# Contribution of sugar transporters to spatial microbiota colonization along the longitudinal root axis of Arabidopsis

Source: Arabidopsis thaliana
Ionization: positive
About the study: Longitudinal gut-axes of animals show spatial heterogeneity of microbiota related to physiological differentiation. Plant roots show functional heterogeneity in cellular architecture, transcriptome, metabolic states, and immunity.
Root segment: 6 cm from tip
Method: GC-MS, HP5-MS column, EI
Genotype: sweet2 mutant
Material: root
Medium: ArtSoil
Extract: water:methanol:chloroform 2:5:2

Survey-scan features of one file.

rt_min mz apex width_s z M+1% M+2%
8.64 173.1 5.1e3 1 - - -
8.64 128.1 4.0e3 2 - - -
8.64 155.1 2.9e3 2 - - -
8.64 112.0 1.9e3 3 - - -
8.64 84.0 5.5e3 2 - - -
8.64 99.0 4.7e3 2 - - -
8.64 98.0 2.2e3 3 - - -
8.64 174.0 1.3e3 2 - - -
8.65 217.1 5.0e3 2 - - -
8.65 83.0 2.5e3 3 - - -
8.65 82.0 1.7e3 3 - - -
8.65 89.0 9.4e3 2 - - -
8.65 70.0 7.8e3 2 - - -
8.65 113.0 6.8e3 2 - - -
8.65 293.1 3.7e3 1 - - -
8.65 88.0 3.2e3 2 - - -
8.65 294.1 1.7e3 1 - - -
8.65 171.0 1.5e3 2 - - -
8.65 157.0 1.3e3 2 - - -
8.65 116.0 9.9e3 2 - - -
8.65 104.0 9.8e3 2 - - -
8.65 178.0 9.0e3 2 - - -
8.65 101.0 7.8e3 2 - - -
8.65 175.0 6.7e3 2 - - -
8.65 91.0 5.5e3 2 - - -
8.65 287.0 3.9e3 1 1 16 7
8.65 143.0 2.9e3 2 - - -
8.65 92.0 2.4e3 2 - - -
8.65 114.0 1.9e3 2 - - -
8.65 359.0 1.6e3 2 1 26 -
8.65 311.0 1.6e3 1 - - -
8.65 215.0 1.3e3 2 - - -
8.66 145.0 9.6e3 1 - - -
8.66 239.0 7.9e3 2 1 26 27
8.66 180.0 6.9e3 2 - - -
8.66 161.0 5.3e3 2 - - -
8.66 102.0 5.3e3 2 - - -
8.66 176.0 5.2e3 1 - - -
8.66 106.0 4.4e3 2 - - -
8.66 297.1 4.1e3 2 - - -
8.66 89.8 4.0e3 2 - - -
8.66 373.1 3.5e3 2 - - -
8.66 138.9 3.2e3 1 - - -
8.66 100.0 2.9e3 2 - - -
8.66 387.1 2.8e3 1 1 36 18
8.66 237.0 2.6e3 2 1 27 -
8.66 108.9 2.6e3 1 - - -
8.66 93.0 2.4e3 3 - - -
8.66 252.0 1.9e3 1 - - -
8.66 81.0 1.7e3 3 - - -
8.66 374.1 1.6e3 2 - - -
8.66 95.0 1.6e3 2 - - -
8.66 162.0 1.4e3 2 - - -
8.66 64.9 1.1e3 4 - - -
8.66 280.9 1.9e3 2 - - -
8.66 295.0 1.7e3 2 - - -
8.66 296.1 1.4e3 2 - - -
8.67 108.0 1.9e3 3 - - -
8.67 111.0 1.8e3 3 - - -
8.67 280.0 1.1e3 1 - - -
8.67 265.0 1.1e3 2 - - -
8.70 224.0 3.1e3 2 - - -
8.70 238.0 2.4e3 2 - - -
8.70 175.0 3.1e3 2 - - -
8.70 254.1 3.0e3 2 - - -
8.70 217.0 1.2e3 2 - - -
8.70 246.9 1.1e3 1 - - -
8.71 286.0 2.8e3 1 1 21 -
8.71 144.0 1.4e3 2 - - -
8.73 157.0 1.2e3 2 - - -
8.73 129.0 8.4e3 2 - - -
8.73 101.0 7.8e3 2 - - -
8.73 85.0 4.5e3 2 - - -
8.73 116.0 4.4e3 2 - - -
8.73 113.0 2.3e3 2 - - -
8.73 99.0 2.1e3 3 - - -
8.73 145.0 1.4e3 2 - - -
8.73 156.0 1.2e3 2 - - -
8.73 212.9 1.1e3 1 - - -
8.73 142.0 2.2e3 2 - - -
8.75 171.0 8.2e3 2 1 17 -
8.75 155.0 2.5e3 2 - - -
8.75 143.0 2.0e3 2 - - -
8.75 162.9 1.3e3 2 - - -
8.76 181.0 3.1e3 2 - - -
8.77 83.0 2.4e3 2 - - -
8.77 198.0 1.9e3 2 - - -
8.77 228.0 1.3e3 1 1 22 -
8.78 265.0 1.2e3 2 - - -
8.78 211.1 3.7e3 2 1 17 7
8.78 68.0 3.1e3 2 - - -
8.78 236.0 1.3e3 2 - - -
8.78 252.0 1.1e3 1 - - -
8.79 185.0 1.5e3 2 - - -
8.79 152.9 1.1e3 2 - - -
8.80 341.0 2.7e3 2 - - -
8.80 342.0 1.2e3 1 - - -
8.80 342.9 1.1e3 1 - - -
8.80 429.1 1.5e3 1 - - -
8.81 231.1 5.9e3 1 1 20 10
8.83 106.0 4.9e3 2 - - -
8.83 136.0 6.6e3 2 1 13 7
8.85 173.0 2.4e3 1 - - -
8.86 129.0 3.1e3 2 - - -
8.86 117.0 6.6e3 2 - - -
8.86 146.1 4.3e3 2 - - -
8.86 220.1 1.7e3 2 - - -
8.86 221.0 1.1e3 2 - - -
8.87 219.1 4.1e3 1 - - -
8.87 100.0 4.2e3 3 - - -
8.87 170.0 1.1e3 2 - - -
8.89 183.0 1.3e3 2 - - -
8.89 155.0 1.2e3 4 - - -
8.89 115.0 7.5e3 2 - - -
8.89 216.0 3.5e3 2 1 25 -
8.89 108.4 1.6e3 1 - - -
8.89 104.0 1.6e3 2 - - -
8.89 157.0 1.3e3 3 - - -
8.89 109.0 1.1e3 2 - - -
8.90 232.1 5.6e3 1 1 21 10
8.90 116.0 2.2e3 2 - - -
8.92 341.0 2.6e3 1 1 34 26
8.92 429.0 1.2e3 2 1 39 -
8.93 156.1 3.3e3 1 - - -
9.00 203.0 1.7e3 1 - - -
9.00 185.0 1.5e3 2 - - -
9.00 201.0 1.1e3 2 - - -
9.00 117.0 8.4e3 2 - - -
9.00 256.0 3.6e3 1 1 19 -
9.00 118.0 2.6e3 2 - - -
9.00 68.0 1.7e3 2 - - -
9.01 112.0 6.4e3 1 - - -
9.01 162.0 3.5e3 1 - - -
9.01 145.0 1.3e3 2 - - -
9.02 100.0 3.0e3 2 - - -
9.02 248.1 8.1e3 2 - - -
9.02 86.0 4.6e3 2 - - -
9.02 276.1 2.5e3 1 - - -
9.02 250.0 1.1e3 1 - - -
9.03 116.0 2.9e3 2 - - -
9.03 249.0 2.3e3 2 - - -
9.03 172.0 5.6e3 1 - - -
9.03 129.0 4.2e3 2 - - -
9.03 173.0 3.6e3 1 - - -
9.04 218.0 1.3e3 2 - - -
9.04 183.0 5.2e3 1 - - -
9.04 156.0 2.3e3 2 - - -
9.04 109.0 1.9e3 2 - - -
9.04 111.0 1.8e3 2 - - -
9.04 81.0 1.6e3 4 - - -
9.05 217.0 1.4e3 2 - - -
9.08 98.0 1.8e3 2 - - -
9.09 175.0 1.5e3 2 - - -
9.09 248.9 1.3e3 2 - - -
9.09 207.0 7.2e3 2 1 22 15
9.09 250.9 2.2e3 1 1 27 -
9.09 191.0 2.1e3 2 - - -
9.09 267.0 1.7e3 2 - - -
9.09 192.9 1.5e3 2 1 20 -
9.09 281.0 1.4e3 5 - - -
9.09 413.0 1.3e3 1 - - -
9.09 162.9 1.1e3 2 - - -
9.09 310.9 2.2e3 1 1 29 28
9.10 294.9 1.3e3 1 - - -
9.10 101.0 2.5e3 2 - - -
9.10 144.0 2.2e3 1 - - -
9.10 240.0 1.8e3 2 - - -
9.11 116.0 6.2e3 2 - - -
9.14 71.1 7.2e3 2 - - -
9.14 85.1 5.5e3 2 - - -
9.14 113.0 3.5e3 2 - - -
9.14 84.0 2.0e3 2 - - -
9.14 83.0 1.9e3 2 - - -
9.14 99.1 1.8e3 2 - - -
9.14 112.0 1.1e3 1 - - -
9.14 239.0 1.9e3 2 - - -
9.14 185.0 1.6e3 2 - - -
9.14 201.0 1.4e3 1 1 25 -
9.14 155.0 1.1e3 2 - - -
9.14 254.1 4.7e3 1 1 27 10
9.14 203.0 1.7e3 2 - - -
9.14 151.0 1.4e3 3 - - -
9.15 180.0 2.8e3 2 1 16 12
9.16 135.9 1.3e3 2 - - -
9.20 98.0 1.4e3 2 - - -
9.20 83.0 1.4e3 2 - - -
9.21 341.0 1.6e3 2 1 26 24
9.22 221.0 2.0e3 1 - - -
9.22 183.0 2.8e3 2 - - -
9.22 198.0 1.1e3 2 - - -
9.24 189.0 4.8e3 1 - - -
9.24 281.0 3.3e3 2 1 23 -
9.25 115.0 5.0e3 2 - - -
9.25 248.9 1.5e3 1 1 23 -
9.25 114.0 1.4e3 2 - - -
9.25 411.0 1.2e3 1 - - -
9.26 129.0 2.3e3 2 - - -
9.26 100.0 5.7e3 2 - - -
9.26 116.0 4.3e3 2 - - -
9.26 179.0 2.2e3 1 - - -
9.26 144.0 2.0e3 2 - - -
9.27 202.0 3.2e3 1 1 25 15
9.27 186.0 2.3e3 1 - - -
9.27 200.0 1.6e3 1 1 20 -
9.28 102.0 2.3e3 2 - - -
9.28 189.0 4.5e3 2 - - -
9.28 292.1 4.4e3 2 1 33 15
9.28 205.1 2.0e3 2 - - -
9.28 190.0 1.5e3 2 - - -
9.29 183.0 1.7e3 2 - - -
9.29 117.0 5.8e3 2 - - -
9.29 103.0 5.0e3 3 - - -
9.29 101.0 4.1e3 2 - - -
9.30 340.9 2.4e3 1 1 32 -
9.30 89.0 2.1e3 3 - - -
9.30 429.0 1.1e3 2 - - -
9.31 222.0 2.0e3 1 1 20 -
9.31 94.9 1.5e3 2 - - -
9.32 86.0 2.3e3 2 - - -
9.33 285.1 3.3e3 1 1 27 11
9.33 174.1 2.2e3 1 - - -
9.35 256.0 1.9e3 2 - - -
9.35 241.0 3.7e3 1 1 23 13
9.35 255.0 2.4e3 2 - - -
9.36 99.0 2.6e3 2 - - -
9.37 245.0 6.4e3 2 1 25 14
9.37 143.0 1.5e3 2 - - -
9.39 340.9 2.0e3 1 1 34 21
9.41 170.0 1.1e3 2 - - -
9.42 103.0 5.2e3 2 - - -
9.42 191.0 2.0e3 2 - - -
9.42 88.0 1.4e3 2 - - -
9.42 205.0 1.3e3 2 - - -
9.43 193.0 1.1e3 3 - - -
9.45 269.0 1.3e3 2 1 23 -
9.45 445.1 1.3e3 2 1 33 -
9.45 281.0 6.8e3 2 1 26 23
9.45 266.9 5.0e3 2 - - -
9.45 355.0 5.0e3 2 - - -
9.45 356.0 2.2e3 1 - - -
9.45 129.0 2.2e3 2 - - -
9.45 82.0 1.4e3 2 - - -
9.45 357.0 1.4e3 2 1 21 -
9.46 443.1 3.7e3 2 1 48 -
9.46 267.9 1.7e3 2 - - -
9.46 217.0 2.7e3 1 1 25 13
9.49 225.0 1.2e3 2 - - -
9.50 156.0 1.1e3 2 - - -
9.50 230.0 1.1e3 2 - - -
9.50 61.0 2.6e3 2 - - -
9.51 171.1 3.4e3 2 - - -
9.51 187.1 2.6e3 2 1 17 -
9.51 143.0 2.3e3 2 - - -
9.51 185.0 1.9e3 2 - - -
9.51 81.1 8.5e3 2 - - -
9.51 153.1 2.5e3 2 - - -
9.51 141.1 2.1e3 2 - - -
9.51 93.0 1.7e3 3 - - -
9.51 172.1 1.7e3 1 - - -
9.51 65.1 1.4e3 2 - - -
9.51 139.1 1.3e3 1 - - -
9.51 67.0 9.3e3 2 - - -
9.51 157.1 8.2e3 2 1 17 26
9.51 86.1 5.4e3 2 - - -
9.51 68.1 4.0e3 2 - - -
9.51 101.0 2.2e3 3 - - -
9.51 169.0 1.6e3 1 - - -
9.51 125.1 1.1e3 2 - - -
9.51 100.0 2.1e3 3 - - -
9.51 108.0 1.1e3 4 - - -
9.53 240.0 1.3e3 1 - - -
9.55 241.0 4.6e3 2 1 23 -
9.55 256.0 1.6e3 1 1 28 -
9.57 221.1 1.2e3 2 - - -
9.59 65.0 1.4e3 2 - - -
9.59 209.0 1.1e3 5 - - -
9.59 91.0 4.2e3 2 - - -
9.59 208.0 3.0e3 2 - - -
9.59 151.0 1.6e3 2 - - -
9.60 119.0 8.6e3 2 1 14 -
9.60 133.0 9.0e3 2 - - -
9.60 116.0 8.0e3 1 - - -
9.60 189.0 7.8e3 1 - - -
9.60 132.0 5.9e3 2 - - -
9.60 114.0 4.7e3 1 - - -
9.60 221.0 3.0e3 1 - - -
9.60 174.0 3.0e3 2 - - -
9.60 146.1 2.7e3 2 - - -
9.60 203.0 2.4e3 2 - - -
9.60 191.0 2.3e3 2 - - -
9.60 102.0 2.2e3 2 - - -
9.60 163.0 1.9e3 1 - - -
9.60 172.0 1.7e3 2 - - -
9.60 99.1 1.1e3 2 - - -
9.60 306.1 8.0e3 1 1 35 19
9.60 117.0 6.0e3 2 - - -
9.60 216.1 5.7e3 2 - - -
9.60 103.0 5.5e3 2 - - -
9.60 101.0 4.5e3 2 - - -
9.60 115.0 3.3e3 2 - - -
9.60 190.0 3.1e3 1 - - -
9.60 217.0 2.3e3 1 - - -
9.60 85.0 2.2e3 3 - - -
9.60 175.1 1.3e3 2 - - -
9.60 88.0 1.2e3 3 - - -
9.60 144.0 1.2e3 2 - - -
9.61 173.1 1.9e3 1 - - -
9.61 158.0 1.2e3 2 - - -
9.64 221.1 3.0e3 2 - - -
9.64 230.1 2.1e3 1 1 28 19
9.64 266.9 1.3e3 2 - - -
9.65 281.0 1.7e3 2 - - -
9.65 355.0 1.3e3 2 1 32 -
9.65 215.1 1.1e3 2 - - -
9.65 84.0 1.2e3 2 - - -
9.66 255.0 1.5e3 1 1 18 -
9.67 129.1 4.2e3 2 - - -
9.67 111.0 1.6e3 2 - - -
9.71 151.0 1.1e3 2 - - -
9.72 141.1 8.6e3 2 1 15 -
9.72 178.9 1.1e3 1 - - -
9.76 101.0 1.8e3 2 - - -
9.76 247.0 2.0e3 1 1 20 18
9.77 198.0 1.5e3 2 - - -
9.77 175.0 1.4e3 1 - - -
9.79 121.0 1.3e3 1 - - -
9.79 93.0 1.8e3 2 - - -
9.79 136.1 1.7e3 2 - - -
9.80 95.0 1.9e3 2 - - -
9.80 240.0 2.5e3 2 1 25 -
9.81 222.0 1.8e3 2 - - -
9.81 355.0 1.7e3 2 - - -
9.81 221.1 6.3e3 2 - - -
9.81 281.0 3.1e3 2 1 29 27
9.82 233.1 2.9e3 1 - - -
9.82 267.0 1.7e3 2 - - -
9.82 245.0 1.3e3 1 - - -
9.82 235.0 1.1e3 1 - - -
9.82 306.1 4.7e3 1 1 34 17
9.82 143.0 3.3e3 2 - - -
9.82 234.1 3.0e3 2 - - -
9.82 116.0 2.3e3 2 - - -
9.83 83.0 1.6e3 2 - - -
9.83 185.0 1.5e3 2 - - -
9.83 213.0 1.2e3 2 - - -
9.83 111.1 5.1e3 1 - - -
9.83 219.1 2.0e3 1 - - -
9.83 275.1 1.6e3 1 1 28 -
9.83 303.1 2.1e3 2 1 26 -
9.85 400.9 1.1e3 1 - - -
9.88 171.0 2.2e3 4 - - -
9.89 132.0 5.4e3 2 - - -
9.89 102.0 4.2e3 2 - - -
9.89 204.0 3.4e3 2 - - -
9.89 174.0 1.7e3 2 - - -
9.89 116.0 1.5e3 2 - - -
9.89 217.1 1.4e3 2 - - -
9.90 293.1 9.4e3 2 1 27 8
9.90 133.0 7.9e3 2 - - -
9.90 202.1 7.7e3 1 - - -
9.90 203.1 7.1e3 2 - - -
9.90 320.1 6.2e3 1 1 31 17
9.90 114.0 3.3e3 2 - - -
9.90 115.0 3.1e3 3 - - -
9.90 191.0 3.1e3 2 1 22 -
9.90 186.0 1.9e3 2 - - -
9.90 172.0 1.9e3 2 - - -
9.90 159.0 1.5e3 2 - - -
9.90 231.0 1.5e3 1 - - -
9.90 160.0 1.3e3 2 - - -
9.90 248.0 1.2e3 1 - - -
9.90 190.0 1.2e3 1 - - -
9.90 156.0 1.1e3 2 - - -
9.90 86.0 2.7e3 2 - - -
9.90 230.1 2.6e3 2 - - -
9.90 158.0 1.8e3 2 - - -
9.90 216.0 1.5e3 1 - - -
9.90 205.0 1.3e3 2 - - -
9.90 168.0 1.2e3 2 - - -
9.90 163.0 1.1e3 2 - - -
9.90 82.0 1.1e3 3 - - -
9.90 99.1 3.8e3 2 - - -
9.90 141.1 1.6e3 2 - - -
9.91 70.0 3.5e3 2 - - -
9.91 84.1 2.9e3 2 - - -
9.91 96.1 1.9e3 3 - - -
9.91 198.2 1.8e3 2 - - -
9.91 140.0 1.1e3 2 - - -
9.91 87.0 5.8e3 2 - - -
9.91 83.0 4.4e3 2 - - -
9.91 97.0 3.6e3 2 - - -
9.91 157.0 3.1e3 2 - - -
9.91 113.0 2.9e3 2 - - -
9.91 98.0 2.6e3 2 - - -
9.91 154.0 2.2e3 2 - - -
9.91 112.0 2.0e3 2 - - -
9.91 173.0 1.9e3 2 - - -
9.91 228.1 5.9e3 2 1 24 -
9.91 89.0 4.1e3 2 - - -
9.93 268.0 1.2e3 2 - - -
